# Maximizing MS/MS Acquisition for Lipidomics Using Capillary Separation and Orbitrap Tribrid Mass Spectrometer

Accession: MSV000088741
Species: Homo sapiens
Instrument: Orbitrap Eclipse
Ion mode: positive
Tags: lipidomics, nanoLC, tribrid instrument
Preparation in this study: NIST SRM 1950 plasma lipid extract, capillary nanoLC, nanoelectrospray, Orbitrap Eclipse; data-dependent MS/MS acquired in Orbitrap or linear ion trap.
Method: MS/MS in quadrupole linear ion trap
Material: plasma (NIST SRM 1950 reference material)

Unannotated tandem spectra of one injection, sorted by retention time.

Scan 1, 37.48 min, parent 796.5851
86.037 7
102.102 1
124.861 1
184.048 100
185.093 11
264.168 2
293.937 1
553.417 1
590.858 2
739.522 3
780.860 2

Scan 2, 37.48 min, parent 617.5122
80.926 18
357.783 23
373.945 17
384.754 45
385.435 55
385.902 58
399.886 20
400.469 40
400.978 31
401.663 17
426.827 24
427.841 74
442.798 19
469.958 100
511.830 23
512.180 19
554.033 34
599.672 15

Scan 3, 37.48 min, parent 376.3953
56.975 34
80.997 32
85.031 26
95.129 64
106.974 24
109.129 73
135.081 53
147.036 76
149.078 45
161.061 72
171.082 35
175.219 53
202.174 24
229.113 31
243.306 28
257.014 34
341.323 100
358.324 50

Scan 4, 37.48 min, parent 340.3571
56.992 100
69.066 31
71.083 35
82.972 41
95.104 29
97.132 41
100.097 69
121.090 30
149.038 31
151.030 36
182.132 54
209.215 40
210.165 89
213.117 36
227.076 76
249.156 53
283.190 34
284.135 31

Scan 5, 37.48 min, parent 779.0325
254.915 26
271.032 40
358.679 29
386.742 29
470.793 25
472.068 50
513.930 100
517.717 60
518.831 31
524.126 25
545.689 28
566.947 31
581.976 70
594.853 26
609.070 51
718.846 71
719.182 25
719.614 23

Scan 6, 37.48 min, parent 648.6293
109.135 8
262.278 61
264.178 100
266.151 15
279.207 10
282.313 22
356.771 8
399.026 8
464.913 8
497.937 7
506.959 16
522.028 9
536.215 7
536.538 11
548.851 25
549.153 10
630.408 14
630.752 21

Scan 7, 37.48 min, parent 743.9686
184.067 27
238.926 10
270.908 20
354.941 10
384.923 11
412.686 41
427.752 18
454.739 36
469.658 37
470.924 10
483.838 14
496.845 48
510.623 10
511.845 68
525.988 22
538.885 100
578.884 36
620.942 85

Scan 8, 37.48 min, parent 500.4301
56.037 2
58.981 3
74.047 100
102.128 4
117.039 2
133.029 1
187.208 2
203.085 15
285.012 2
337.248 2
356.817 2
384.676 1
388.281 2
398.298 2
444.235 3
464.356 2
475.820 2
482.342 1

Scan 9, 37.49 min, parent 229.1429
54.939 31
57.002 18
66.953 12
69.048 46
88.079 29
95.065 21
97.116 10
100.046 100
101.002 8
105.083 16
108.043 43
108.955 16
114.092 19
123.050 12
145.155 9
150.994 21
173.070 11
183.093 16

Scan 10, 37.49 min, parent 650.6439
184.092 6
252.248 9
264.313 100
268.309 8
282.011 6
282.346 22
354.696 5
382.665 14
424.971 7
466.925 19
481.969 10
508.938 19
524.029 10
550.990 22
555.858 6
582.923 10
614.638 6
632.683 30

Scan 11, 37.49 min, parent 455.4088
56.968 13
71.088 16
83.039 9
94.954 7
97.043 8
109.097 7
110.925 8
149.126 13
167.030 18
177.057 11
183.962 8
213.233 18
231.151 100
355.421 14
358.009 16
385.894 8
413.042 7
437.440 8

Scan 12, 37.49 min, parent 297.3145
54.958 30
56.949 44
71.022 19
73.002 34
81.033 26
83.020 18
85.112 14
95.055 19
97.061 26
121.130 15
133.052 13
199.048 14
225.110 49
226.118 12
227.012 100
229.013 23
281.115 17
282.958 16

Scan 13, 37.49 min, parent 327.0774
57.014 8
68.919 3
71.071 6
72.963 9
81.014 3
91.064 7
99.010 15
110.946 4
181.014 4
213.053 3
218.138 3
221.101 63
225.021 29
226.990 4
232.940 5
233.820 3
234.240 4
239.024 100

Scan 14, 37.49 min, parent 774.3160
147.038 22
184.046 66
315.348 56
316.377 60
426.729 34
427.112 35
468.944 59
483.792 27
511.003 100
514.803 42
542.997 45
571.685 29
579.057 31
593.521 62
606.012 38
652.677 51
715.996 60
717.597 36

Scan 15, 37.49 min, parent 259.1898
57.006 36
80.952 29
83.091 25
101.102 61
107.102 28
110.940 60
119.041 26
123.045 100
129.095 58
135.105 34
147.115 43
149.039 32
161.008 27
163.016 31
174.981 53
216.958 28
231.060 31
241.129 39

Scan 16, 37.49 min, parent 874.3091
104.006 6
117.875 2
184.079 13
258.050 2
287.022 3
313.909 5
314.227 100
428.705 4
505.112 2
507.665 3
543.910 3
601.552 3
623.861 2
666.033 3
691.673 4
750.392 2
806.548 3
814.782 3

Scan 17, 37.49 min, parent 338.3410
56.987 100
68.893 30
83.091 71
97.055 34
100.074 88
110.095 29
149.071 29
165.011 43
182.155 41
193.052 37
209.132 33
210.163 75
213.120 33
221.152 36
227.187 62
249.202 55
284.144 35
322.232 27

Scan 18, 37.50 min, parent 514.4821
83.019 5
88.088 100
100.062 19
119.125 5
311.138 5
345.180 6
356.912 19
371.775 9
384.702 54
398.479 10
399.882 12
426.408 10
426.881 10
430.752 7
440.832 6
456.752 9
458.167 10
497.286 9

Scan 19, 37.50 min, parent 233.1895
57.010 100
59.053 59
69.088 29
95.094 30
100.078 20
109.087 19
121.157 47
123.054 20
145.035 25
159.139 17
162.887 28
175.123 28
176.908 45
177.977 33
187.195 37
205.166 52
215.058 66
217.164 23

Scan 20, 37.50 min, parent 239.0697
44.901 53
57.002 46
58.989 18
69.014 24
72.986 50
80.959 20
89.040 69
91.054 81
94.957 23
104.991 52
107.064 20
109.010 19
119.089 19
123.063 19
133.012 21
137.015 18
163.021 20
221.008 100

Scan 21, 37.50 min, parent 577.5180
66.926 34
69.053 41
71.017 54
81.035 100
83.026 93
95.036 77
97.013 56
99.120 19
109.123 73
123.131 36
135.133 24
137.053 18
165.044 20
239.189 30
247.141 17
265.157 43
357.916 17
535.792 21

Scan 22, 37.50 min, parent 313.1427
55.919 20
56.907 39
68.985 12
71.076 35
91.062 45
91.998 29
92.965 23
97.130 19
99.071 17
111.094 16
121.080 55
139.072 100
149.059 39
185.103 36
203.106 77
225.045 20
226.042 72
226.957 11

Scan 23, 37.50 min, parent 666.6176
83.119 16
287.209 25
369.260 86
397.284 18
431.160 20
441.114 24
458.743 23
498.220 30
498.714 17
500.782 22
515.666 65
542.543 100
543.035 36
553.676 20
554.449 51
610.441 24
624.862 24
648.597 51

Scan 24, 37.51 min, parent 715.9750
356.885 17
384.738 75
398.654 11
399.882 12
425.823 16
426.845 63
441.868 30
467.932 8
468.844 62
483.898 23
510.922 100
514.859 36
542.949 24
563.815 20
564.827 20
578.968 50
591.851 17
605.958 38

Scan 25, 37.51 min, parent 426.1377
71.022 7
85.015 5
99.045 4
101.075 14
139.074 5
183.937 4
202.157 4
203.069 3
218.824 4
228.994 59
249.083 4
271.018 50
288.841 4
289.188 5
349.168 18
355.737 100
383.752 25
397.990 5

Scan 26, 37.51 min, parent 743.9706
184.019 100
412.735 13
413.651 29
427.667 18
442.840 13
454.675 15
455.767 24
470.903 11
485.684 13
496.722 11
498.001 23
511.988 15
512.836 41
539.854 56
579.971 15
620.789 16
621.888 56
702.839 12

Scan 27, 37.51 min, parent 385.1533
72.987 17
74.032 13
91.005 14
149.174 33
166.982 17
222.930 26
225.021 56
225.838 19
226.975 100
229.056 17
239.007 27
241.069 25
297.062 16
298.076 15
299.149 13
301.045 25
358.403 17
358.776 32

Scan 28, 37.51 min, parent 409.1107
56.970 4
69.037 4
80.970 5
82.976 4
95.114 5
107.006 5
109.124 5
122.902 8
149.164 7
163.107 4
228.961 100
268.136 3
270.986 67
279.066 4
356.949 4
363.271 5
380.927 6
382.879 4

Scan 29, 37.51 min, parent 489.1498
73.014 6
95.074 9
105.006 100
120.046 21
123.045 36
135.070 15
148.948 7
240.977 7
328.173 7
359.120 12
377.221 21
393.067 11
400.894 31
406.956 8
411.116 52
418.785 42
419.124 15
433.205 8

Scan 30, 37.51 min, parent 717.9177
184.054 40
356.809 20
358.836 31
384.695 24
386.910 51
400.724 23
401.734 25
428.850 72
443.813 25
470.948 48
512.901 100
516.814 34
523.868 37
538.897 20
544.860 47
566.816 25
580.950 35
607.983 59

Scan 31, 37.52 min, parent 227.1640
55.033 100
57.000 4
69.028 4
70.958 2
72.974 19
79.053 1
81.004 2
83.003 47
95.024 2
97.074 1
100.110 5
107.086 2
111.116 1
121.072 2
123.066 2
125.001 1
149.052 1
209.144 5

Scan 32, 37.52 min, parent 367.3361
57.016 7
58.970 10
69.096 6
71.012 6
82.977 4
85.010 3
95.038 6
97.061 5
105.086 2
111.097 3
133.124 3
159.050 7
197.078 100
213.205 4
243.873 2
283.262 3
307.238 5
349.172 7

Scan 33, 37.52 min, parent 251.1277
56.945 13
58.947 100
83.064 4
93.083 3
95.102 7
98.985 23
105.094 3
109.070 4
117.074 3
120.065 11
121.082 5
149.012 32
153.125 7
163.022 5
175.085 4
176.996 4
191.061 3
232.964 10

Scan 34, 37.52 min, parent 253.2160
57.040 60
68.971 23
71.044 22
81.065 25
93.068 14
95.045 35
97.000 22
99.001 74
107.081 15
109.052 23
122.944 22
141.028 60
151.154 22
155.041 15
179.109 41
197.055 100
228.998 41
235.078 22

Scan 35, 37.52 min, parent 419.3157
56.970 46
71.064 90
72.016 38
81.060 12
85.014 65
86.084 40
109.083 13
123.120 10
148.905 75
150.042 66
151.028 29
171.169 100
172.086 58
199.183 10
349.311 11
360.326 13
361.260 18
403.348 40

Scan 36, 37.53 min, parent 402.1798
99.026 100
100.067 43
129.051 14
148.991 18
149.997 12
171.143 21
185.064 18
221.071 30
222.094 49
225.024 55
225.905 70
239.056 41
240.026 52
295.174 12
296.033 62
299.037 11
299.894 26
314.044 17

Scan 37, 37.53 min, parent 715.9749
357.751 29
384.775 42
385.686 81
400.799 36
426.765 34
427.746 99
441.709 33
442.781 31
468.773 36
469.873 75
484.824 52
497.038 24
511.942 100
515.847 39
564.949 34
579.903 89
592.885 43
607.057 86

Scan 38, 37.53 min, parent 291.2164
56.976 44
58.968 18
68.911 19
71.095 17
80.951 21
94.978 20
105.064 61
121.035 100
123.043 32
135.125 17
137.130 21
147.006 16
175.140 22
178.998 21
196.984 34
213.015 24
231.219 32
249.063 26

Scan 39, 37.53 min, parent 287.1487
54.950 19
56.952 19
85.100 15
95.119 21
99.048 100
105.058 15
107.066 17
111.074 50
123.133 27
125.037 22
133.084 22
135.070 30
147.040 15
160.999 28
175.104 16
227.033 20
229.154 15
269.095 24

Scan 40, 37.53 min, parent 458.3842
56.969 15
74.052 13
102.001 12
109.046 30
127.113 100
139.028 8
153.138 23
181.051 52
185.074 15
198.899 22
203.048 41
289.195 10
308.285 60
311.270 9
340.830 8
358.719 8
405.205 12
416.810 8

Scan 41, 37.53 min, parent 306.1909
54.996 5
57.062 10
69.911 5
70.971 6
72.988 17
83.001 6
85.095 4
99.084 100
112.953 5
123.095 7
145.063 5
147.058 5
164.027 4
171.074 5
218.083 5
230.151 7
263.982 6
288.223 8

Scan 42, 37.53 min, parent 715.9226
356.785 29
370.241 11
384.684 70
399.797 29
426.847 63
441.831 23
468.905 74
483.938 28
510.920 100
514.911 40
515.870 11
521.854 10
536.900 15
542.882 31
564.854 15
578.943 56
591.996 28
606.009 31

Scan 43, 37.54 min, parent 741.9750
125.124 10
184.001 100
184.878 41
299.057 15
393.002 10
423.690 10
424.818 10
440.749 9
467.136 13
493.905 10
502.783 9
508.600 10
523.348 13
535.790 11
544.888 13
599.569 9
617.856 38
662.788 9

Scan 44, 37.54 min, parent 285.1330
56.974 52
62.901 18
69.061 24
71.018 31
81.062 22
87.953 58
95.021 23
97.080 24
99.008 79
124.862 16
141.999 81
143.050 100
144.089 78
159.936 24
160.982 19
216.001 27
267.147 22
269.003 51

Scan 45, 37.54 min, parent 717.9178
184.089 100
386.737 36
387.666 89
428.756 32
429.818 95
443.721 42
444.859 52
471.838 58
486.695 36
512.913 42
513.805 82
514.173 53
517.888 36
524.944 32
545.767 40
581.827 87
594.919 41
609.002 59

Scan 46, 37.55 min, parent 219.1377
44.913 10
55.951 6
83.064 10
83.981 11
98.983 3
99.988 100
101.053 11
111.087 24
111.994 19
119.129 4
124.136 3
155.013 9
156.000 32
174.073 18
175.921 5
190.244 3
200.118 5
203.091 9

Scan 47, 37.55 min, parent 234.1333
44.917 14
54.969 19
57.054 11
71.002 8
83.008 17
88.950 7
92.981 5
101.047 18
111.008 54
128.968 12
147.039 10
154.996 68
172.975 93
178.051 9
192.018 7
199.092 15
206.040 9
217.025 100

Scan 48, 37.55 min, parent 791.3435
86.013 4
104.024 2
123.119 1
125.107 2
184.094 100
264.258 2
314.238 22
315.368 36
407.409 1
493.250 2
495.659 2
519.455 2
521.486 2
609.602 2
651.708 2
733.630 1
774.565 4
775.338 9

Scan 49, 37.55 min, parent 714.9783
355.710 37
369.370 21
383.745 100
398.730 27
424.789 16
425.796 75
440.705 42
466.908 17
467.838 57
482.796 34
509.887 89
513.692 47
535.943 17
541.791 32
563.876 21
577.998 48
590.800 22
605.052 34

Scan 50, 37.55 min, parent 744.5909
86.030 5
146.868 3
184.041 100
185.044 11
271.149 2
273.070 5
414.654 2
429.880 6
456.901 2
471.785 2
498.886 3
513.577 2
513.947 6
540.948 7
599.663 2
604.596 13
621.440 20
622.802 9

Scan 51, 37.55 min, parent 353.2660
57.031 40
58.965 15
71.000 26
81.048 16
83.119 18
97.020 18
98.993 100
100.062 23
107.128 14
109.074 26
111.028 18
137.166 19
149.055 16
177.076 15
230.110 16
233.035 25
293.001 19
335.245 27

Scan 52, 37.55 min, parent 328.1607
56.918 13
71.095 6
73.040 12
73.966 4
91.102 8
95.098 5
98.980 22
111.072 5
221.040 76
225.078 41
226.960 5
233.050 7
234.049 10
239.041 100
243.967 7
252.126 5
268.104 5
310.038 6

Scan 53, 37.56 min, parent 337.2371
57.013 80
67.012 29
69.026 35
81.041 31
83.062 31
86.955 45
95.029 45
97.036 29
109.106 58
111.125 28
137.127 33
164.849 29
193.035 27
221.088 100
249.212 84
277.230 79
281.233 25
319.128 31

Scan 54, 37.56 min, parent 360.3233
54.930 25
56.921 20
71.021 33
81.005 20
84.987 28
90.959 16
97.010 29
123.051 33
129.128 100
151.155 16
163.013 45
184.867 18
185.223 22
207.161 17
300.925 17
301.296 28
319.044 21
343.120 43

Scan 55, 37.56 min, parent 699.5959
71.016 28
72.964 30
104.951 91
148.990 40
167.095 42
221.121 88
222.076 41
225.025 67
226.098 61
239.027 100
239.830 54
240.139 29
295.247 50
299.037 96
300.096 59
369.071 26
370.041 29
429.268 40

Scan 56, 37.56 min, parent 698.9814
149.044 41
167.053 43
221.057 100
222.177 20
225.041 74
226.101 29
239.181 87
240.022 51
295.006 34
296.342 31
298.979 86
300.068 51
313.158 18
369.318 17
370.182 32
532.916 34
556.987 36
635.085 66

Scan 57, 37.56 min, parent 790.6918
81.040 7
86.067 5
95.097 8
109.119 4
184.077 100
185.047 25
186.010 12
491.508 8
493.404 16
495.541 24
517.473 21
519.478 10
521.356 4
545.395 10
547.504 7
573.566 14
575.527 10
603.509 4

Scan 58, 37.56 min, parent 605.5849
67.011 4
68.955 6
71.032 4
81.090 7
83.087 5
95.080 9
97.111 4
108.992 5
123.077 5
225.147 4
254.265 4
264.262 10
265.282 9
272.159 4
299.257 81
346.376 100
521.926 5
570.598 67

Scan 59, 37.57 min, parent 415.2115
56.981 3
71.050 6
72.979 5
74.042 8
91.057 7
99.017 3
102.015 3
111.145 3
119.082 100
120.130 59
123.000 3
129.024 6
134.975 2
147.021 2
149.031 2
202.078 6
344.772 2
346.030 12

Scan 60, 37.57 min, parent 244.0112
54.999 73
56.991 3
72.985 25
81.095 2
83.099 100
111.943 6
113.898 4
129.874 3
131.932 3
142.013 2
155.062 3
159.957 18
170.068 4
180.073 3
188.020 3
198.086 3
216.026 11
226.177 5

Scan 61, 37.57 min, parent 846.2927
91.111 20
148.898 21
166.988 48
184.082 48
221.077 100
225.041 86
238.955 82
286.298 36
295.085 51
299.006 73
313.115 16
355.155 14
368.963 20
369.278 10
469.818 16
620.542 11
663.559 21
735.065 11

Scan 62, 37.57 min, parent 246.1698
54.928 13
69.005 54
72.935 6
83.080 12
95.108 5
96.987 9
101.125 7
107.036 6
111.127 12
115.087 100
118.972 5
132.136 6
133.873 9
147.047 8
159.902 5
162.032 24
189.944 6
218.111 10

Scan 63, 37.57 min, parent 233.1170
57.057 100
58.991 27
68.985 24
81.022 21
95.021 18
105.045 19
121.026 39
131.111 25
135.178 24
147.016 18
158.971 19
161.015 18
163.106 25
173.031 17
177.049 59
187.068 27
204.945 21
215.044 26

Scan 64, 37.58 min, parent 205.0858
87.036 22
88.060 20
119.059 27
120.959 18
124.020 45
133.148 31
139.864 18
146.123 41
149.010 57
149.981 100
160.030 35
162.064 28
163.077 34
163.934 38
165.024 29
177.804 39
178.171 64
188.068 37

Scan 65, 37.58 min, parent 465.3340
70.988 45
74.081 23
95.072 37
97.008 42
109.044 24
110.932 27
123.151 34
148.871 33
149.182 28
167.123 19
177.072 23
202.061 18
223.190 19
360.152 21
362.049 100
432.149 35
432.493 19
447.343 35

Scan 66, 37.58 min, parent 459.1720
73.026 18
118.971 18
149.080 27
150.048 16
158.929 64
167.053 22
221.012 34
222.106 20
224.869 26
225.195 20
226.075 46
238.886 14
239.195 34
239.968 39
299.047 14
300.061 46
370.131 16
383.359 100

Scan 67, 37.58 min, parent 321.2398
54.918 16
57.004 43
66.979 16
68.973 49
81.030 54
83.018 29
85.077 16
95.042 45
97.078 37
98.961 100
107.057 14
109.079 42
111.052 18
121.025 27
123.080 19
135.129 20
149.071 37
303.312 85

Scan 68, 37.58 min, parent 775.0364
184.057 10
314.266 42
315.292 100
355.754 5
383.716 13
425.758 15
440.736 5
467.840 8
509.985 24
513.787 13
525.883 6
541.907 17
551.867 7
563.883 6
577.856 12
590.907 5
605.058 9
714.981 12

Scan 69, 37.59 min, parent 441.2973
56.921 7
81.053 4
85.015 4
97.074 5
99.130 100
107.115 4
111.038 5
123.142 3
153.083 4
159.046 14
181.058 12
199.073 4
315.138 8
352.142 39
381.086 6
381.440 9
385.292 3
423.205 3

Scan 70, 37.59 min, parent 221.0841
57.006 5
69.058 3
73.016 16
75.010 6
81.009 3
83.104 3
88.995 2
91.078 11
92.970 9
95.046 3
107.126 3
121.119 5
135.023 3
139.021 3
148.939 100
177.023 4
180.963 2
208.906 7

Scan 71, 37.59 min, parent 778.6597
146.839 11
184.020 32
239.139 34
243.001 20
255.088 42
270.718 24
271.032 100
387.382 11
479.332 12
481.443 20
491.354 40
507.153 10
507.525 19
595.518 32
654.624 34
718.842 10
719.239 11
719.564 13

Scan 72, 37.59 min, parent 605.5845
81.082 17
83.075 8
95.068 19
225.140 11
266.263 11
272.326 7
299.212 66
300.245 68
325.990 6
346.273 60
347.275 73
347.666 15
522.765 7
539.882 7
571.582 100
572.144 7
588.493 8
597.391 9

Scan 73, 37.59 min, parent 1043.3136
356.684 44
384.844 45
399.772 20
400.977 23
425.901 22
426.910 29
427.243 16
441.913 25
467.962 15
468.876 52
469.269 16
509.820 12
510.899 54
520.703 12
525.891 36
552.995 100
584.977 21
698.898 13

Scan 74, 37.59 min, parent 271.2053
56.988 77
69.013 33
71.015 37
81.068 45
85.079 30
88.025 63
95.093 37
109.130 56
123.109 26
130.145 57
135.002 32
142.064 100
146.990 27
155.089 30
159.057 36
187.034 32
229.055 58
253.182 53
